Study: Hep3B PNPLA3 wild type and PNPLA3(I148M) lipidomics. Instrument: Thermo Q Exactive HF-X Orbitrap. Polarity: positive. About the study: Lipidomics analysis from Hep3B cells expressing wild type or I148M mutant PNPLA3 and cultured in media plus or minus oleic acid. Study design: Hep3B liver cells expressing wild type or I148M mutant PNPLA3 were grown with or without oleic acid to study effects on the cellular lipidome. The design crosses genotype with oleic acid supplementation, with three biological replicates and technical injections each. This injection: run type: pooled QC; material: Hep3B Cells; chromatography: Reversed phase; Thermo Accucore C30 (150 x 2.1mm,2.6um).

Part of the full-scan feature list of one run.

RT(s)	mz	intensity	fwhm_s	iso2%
624	715.510	2.9e6	10	-
624	532.470	1.7e6	8	-
624	691.574	1.3e6	10	-
624	727.670	1.0e6	15	-
624	520.509	7.1e5	5	-
625	862.625	3.5e6	11	25
625	702.507	3.3e6	9	-
625	716.568	1.2e6	5	-
625	743.677	1.1e6	11	-
625	384.326	9.4e5	15	-
625	589.518	9.1e5	8	-
625	848.600	7.6e5	8	-
625	573.488	7.4e5	4	-
625	1581.107	6.3e5	8	-
626	887.563	3.5e6	6	14
626	816.549	1.4e6	10	-
626	651.535	9.2e5	10	-
626	647.645	7.9e5	12	-
626	1556.094	7.4e5	17	-
626	731.686	6.2e5	8	-
627	755.557	2.9e6	8	-
627	884.608	1.5e6	10	-
627	858.599	1.3e6	12	-
627	928.592	1.2e6	11	-
627	734.533	1.2e6	7	-
627	909.544	1.0e6	8	-
627	1493.078	7.6e5	9	-
627	772.549	6.2e5	9	-
628	797.530	7.0e6	11	16
628	750.565	4.5e6	12	-
628	813.497	1.2e6	11	-
629	603.534	2.9e6	10	-
629	835.588	1.4e6	10	-
629	690.542	1.3e6	15	-
629	1532.096	1.1e6	8	-
629	1557.107	1.0e6	12	-
629	1555.092	9.7e5	19	-
630	1567.116	1.8e6	7	57
630	1550.091	7.0e5	6	-
631	1500.096	1.7e6	6	54
631	1506.084	8.3e5	6	-
631	761.588	7.9e5	10	-
631	265.252	7.4e5	13	-
632	741.527	6.2e6	21	-
632	890.575	5.6e6	6	19
632	613.519	4.8e6	6	-
632	748.511	2.6e6	15	-
632	740.559	1.1e6	9	-
632	611.502	7.8e5	9	-
632	731.579	6.4e5	7	-
632	808.510	6.3e5	8	-
632	1478.116	6.2e6	5	36
632	873.549	2.2e6	6	-
632	639.534	9.7e5	5	-
632	599.503	7.3e5	12	-
633	703.518	6.8e6	10	-
633	703.689	1.8e6	10	-
633	916.590	1.6e6	8	-
633	1455.090	1.5e6	5	-
634	741.559	7.3e5	13	-
635	1428.124	3.4e6	6	35
635	1459.120	1.7e6	9	-
635	1433.105	1.4e6	9	-
635	686.570	1.3e6	8	-
635	1077.342	1.3e6	7	-
635	1444.100	9.4e5	6	-
636	722.547	1.8e6	7	-
636	703.218	1.6e6	7	-
636	1467.103	1.5e6	8	69
636	1489.094	1.1e6	6	-
636	725.518	8.6e5	9	-
637	1445.128	5.5e6	7	52
637	702.653	3.2e6	12	-
637	703.914	2.3e6	13	-
637	1485.133	1.5e6	9	-
637	1483.120	1.1e6	7	-
637	1065.849	1.1e6	5	-
637	1074.335	1.0e6	6	-
637	346.333	6.1e5	7	-
638	742.563	8.1e6	6	-
638	730.578	8.1e5	5	-
639	810.529	7.7e6	10	-
639	698.149	6.7e6	8	-
639	709.064	6.3e6	8	-
639	685.568	4.4e6	8	-
639	569.542	3.7e6	7	-
639	710.079	2.7e6	9	-
639	699.141	2.6e6	8	-
639	563.504	1.6e6	8	-
639	836.544	1.6e6	10	-
639	610.185	7.5e5	13	-
639	812.543	7.2e6	7	-
639	376.395	4.3e6	4	-
639	661.529	3.6e6	5	-
639	776.582	3.0e6	12	-
639	1531.103	1.1e6	19	-
639	365.305	1.1e6	10	-
640	665.656	6.5e6	8	-
640	667.614	5.9e6	9	-
640	908.617	2.5e6	9	-
640	1562.114	2.3e6	5	-
640	729.662	2.2e6	5	-
640	850.603	2.2e6	4	-
640	558.485	1.6e6	6	-
640	756.594	1.2e6	7	-
640	766.570	1.2e6	7	-
640	201.644	1.0e6	11	-
640	1536.096	9.8e5	4	-
640	716.555	8.1e5	12	-
641	844.526	4.1e6	7	22
641	745.655	2.1e6	5	-
641	821.588	1.8e6	9	-
641	800.906	1.6e6	9	-
641	1588.131	1.6e6	9	-
641	818.590	1.5e6	11	-
641	1550.114	1.4e6	4	-
641	1548.120	9.6e5	7	-
641	802.537	8.3e5	7	-
641	201.894	7.8e5	6	-
641	564.508	7.3e5	5	-
642	813.304	3.6e6	10	-
642	799.916	3.5e6	8	-
642	1409.106	3.5e6	8	-
642	814.322	1.8e6	10	-
642	201.639	1.5e6	11	-
642	699.604	1.0e6	6	-
642	201.890	9.0e5	4	-
643	1638.148	2.9e6	8	59
643	798.529	2.0e6	9	-
644	709.583	1.3e6	18	-
644	1463.087	1.2e6	8	-
645	1444.178	1.1e6	6	-
645	723.602	8.8e5	11	-
646	760.629	5.8e6	8	-
646	858.599	3.4e6	9	-
646	1450.086	9.1e5	6	-
646	708.612	8.8e5	7	-
647	712.055	5.9e6	7	-
647	701.084	5.9e6	7	-
647	737.640	5.7e6	9	-
647	702.075	2.6e6	7	-
647	713.072	2.4e6	7	-
647	712.545	2.4e6	5	-
647	839.649	1.3e6	6	-
647	870.543	1.0e6	8	-
647	854.567	7.4e6	10	18
647	999.289	6.8e6	11	58
647	998.288	6.4e6	11	-
647	739.611	1.3e6	7	-
648	744.497	4.9e6	10	-
648	722.553	3.9e6	7	-
648	706.444	2.5e6	10	-
648	706.653	2.2e6	8	-
649	1538.116	7.8e6	10	67
649	1488.099	2.5e6	10	-
650	751.574	1.0e6	5	-
651	786.502	6.4e6	7	-
651	1570.085	3.4e6	8	64
651	1596.101	3.4e6	6	72
651	836.598	1.9e6	10	-
651	770.736	1.6e6	5	-
651	614.484	1.4e6	11	-
652	682.561	7.0e6	6	-
652	610.184	2.7e6	4	-
652	878.574	2.6e6	4	-
653	520.509	3.6e6	5	-
653	302.792	1.4e6	21	-
654	214.485	4.1e6	10	-
654	820.586	4.4e6	10	-
654	727.785	2.6e6	19	-
654	770.507	2.0e6	15	-
655	653.547	1.2e6	11	-
656	664.492	3.6e6	8	-
656	627.534	3.1e6	11	-
657	738.383	5.8e6	17	-
657	726.796	5.7e6	12	-
657	1546.084	1.5e6	14	-
658	813.521	2.2e6	8	-
658	882.612	1.6e6	5	-
659	911.565	4.0e6	7	-
659	904.590	3.8e6	5	-
659	722.510	1.7e6	8	-
660	651.535	8.3e6	6	-
660	1548.102	6.0e6	8	-
660	1489.101	3.0e6	8	-
660	733.919	1.7e6	12	-
661	1572.100	7.8e6	5	40
661	1643.111	2.3e6	4	-
661	302.790	1.6e6	38	-
661	789.013	2.3e6	9	-
661	743.542	2.2e6	9	-
661	678.544	2.1e6	13	-
661	797.587	1.5e6	10	-
662	1486.083	1.9e6	10	-
663	214.486	4.3e6	9	-
663	884.616	3.3e6	12	-
663	302.793	1.5e6	7	-
664	804.550	8.0e6	10	-
664	748.526	1.6e6	5	-
665	577.520	7.2e6	7	-
